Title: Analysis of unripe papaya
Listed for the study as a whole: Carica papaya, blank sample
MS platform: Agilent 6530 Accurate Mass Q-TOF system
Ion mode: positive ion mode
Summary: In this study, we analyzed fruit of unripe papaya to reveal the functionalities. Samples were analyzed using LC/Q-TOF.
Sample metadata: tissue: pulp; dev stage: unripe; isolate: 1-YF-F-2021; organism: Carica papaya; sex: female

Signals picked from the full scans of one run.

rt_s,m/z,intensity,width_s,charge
1038,125.986,3.3e3,11,-
1038,168.050,2.9e3,64,-
1040,223.988,1.8e3,9,-
1041,112.007,2.0e3,31,-
1044,121.051,4.5e3,2,-
1046,158.004,1.6e3,1,-
1046,247.687,2.5e3,6,-
1047,141.958,5.8e3,63,-
1050,84.960,3.5e3,125,-
1051,149.953,2.1e3,54,-
1051,158.965,3.2e3,16,-
1051,122.964,2.2e3,47,-
1051,564.357,2.2e3,4,-
1052,158.003,1.8e3,13,-
1054,223.988,1.8e3,23,-
1055,149.950,1.6e3,2,-
1059,143.001,2.2e3,22,-
1061,97.969,1.7e3,8,-
1062,374.145,2.8e3,4,-
1064,168.050,2.9e3,16,-
1065,158.965,3.3e3,20,-
1067,141.958,5.5e3,7,-
1067,149.043,4.0e3,4,-
1068,149.045,4.4e3,61,-
1068,325.220,2.8e3,14,-
1069,112.006,1.8e3,50,-
1071,158.002,2.0e3,18,-
1071,149.043,3.9e3,4,-
1071,97.968,1.9e3,10,-
1075,143.002,2.1e3,2,-
1075,111.011,1.7e3,2,-
1076,223.988,1.7e3,5,-
1079,168.050,2.7e3,30,-
1079,143.000,2.0e3,21,-
1080,122.964,2.2e3,50,-
1080,325.223,1.8e3,3,-
1080,111.011,1.9e3,3,-
1084,158.002,1.8e3,8,-
1085,121.051,4.0e3,2,-
1086,379.092,2.4e3,3,1
